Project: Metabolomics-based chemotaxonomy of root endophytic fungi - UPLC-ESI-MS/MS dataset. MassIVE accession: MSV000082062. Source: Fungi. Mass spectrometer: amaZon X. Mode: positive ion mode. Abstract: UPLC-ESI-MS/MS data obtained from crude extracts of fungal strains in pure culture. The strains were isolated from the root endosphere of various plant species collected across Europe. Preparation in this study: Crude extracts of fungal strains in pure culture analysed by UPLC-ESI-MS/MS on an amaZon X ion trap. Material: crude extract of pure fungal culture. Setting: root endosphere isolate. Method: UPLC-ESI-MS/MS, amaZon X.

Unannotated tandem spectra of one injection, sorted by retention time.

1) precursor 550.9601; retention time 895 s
m/z:
283.0745,296.3645,297.3124,298.3149,299.3381,340.9871,341.2588,419.2952,461.2284,465.2117,493.3690,504.3030,505.2216,511.3032,531.3903,534.4688,535.0094,535.3408
Relative:
23,10,8,100,32,8,12,7,8,8,8,9,24,8,10,13,8,67

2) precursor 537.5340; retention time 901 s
m/z:
197.0449,213.0522,255.1072,256.0707,497.2055
Relative:
12,8,100,11,16

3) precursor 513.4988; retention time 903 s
m/z:
255.1392,256.1990,283.2079,284.2701,323.2603,327.1561,328.1725,469.1463,476.0551,477.3302,478.1728,492.2594,493.2404,494.3085,494.9721,495.2640,495.7490,496.2912
Relative:
11,32,28,17,100,43,20,18,13,32,11,10,12,16,18,16,10,15

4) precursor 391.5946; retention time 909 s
m/z:
149.0331,150.0010,166.9778,173.0531,175.0680,195.0373,211.0290,225.0343,236.9674,265.1057,266.0832,267.0993,268.1027,279.1025,307.1483,321.2482,373.2062,375.1770
Relative:
53,8,16,36,10,9,10,17,12,100,58,49,21,22,15,9,9,9

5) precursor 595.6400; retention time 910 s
m/z:
213.0464,255.1281,271.0950,313.1453,314.1511
Relative:
5,31,19,100,14

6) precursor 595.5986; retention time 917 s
m/z:
255.1076,256.0669,271.0701,313.1241,314.1911
Relative:
36,5,24,100,13

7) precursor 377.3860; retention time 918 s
m/z:
155.0748,182.9222,185.1370,199.1542,213.1740,223.0781,237.1144,251.0997,252.0705,253.1682,269.1588,283.1584,284.2433,293.1673,294.1801,297.1792,307.1882,335.1857
Relative:
10,6,8,8,11,6,8,46,10,26,10,13,6,100,22,15,28,11

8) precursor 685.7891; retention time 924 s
m/z:
210.0846,407.2401,419.2720,430.0275,508.3346,514.3030,515.2913,515.5872,543.1465,549.4011,600.9594,613.3964,635.6840,640.2050,651.2101,655.3336,664.6789,668.2800
Relative:
24,31,31,58,37,26,32,58,22,79,20,39,100,27,25,20,69,62

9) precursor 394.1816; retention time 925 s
m/z:
134.0970,135.1131,173.0528,211.0296,213.0900,225.1030,251.1388,265.2101,267.1838,268.1062,269.0921,283.1880,309.1764,322.2018,323.2095,324.2053,335.1930,336.2562
Relative:
100,10,24,10,8,5,6,5,15,88,25,6,7,25,51,10,9,6

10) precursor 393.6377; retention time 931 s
m/z:
199.0331,211.1466,251.1700,265.1270,267.1127,268.1236,269.1471,270.1713,335.2240,336.1739
Relative:
7,7,5,5,18,100,43,6,16,6

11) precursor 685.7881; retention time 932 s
m/z:
429.0529,515.3558,600.5889,666.3972,667.0647
Relative:
19,100,22,73,21

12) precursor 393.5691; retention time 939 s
m/z:
171.0944,199.0807,211.0980,213.1914,241.1445,251.1533,253.1141,267.1200,268.1317,269.1837,270.1387,283.2196,291.0988,309.1921,335.2091,375.2617
Relative:
4,9,5,5,4,8,5,22,100,35,8,5,4,6,14,5
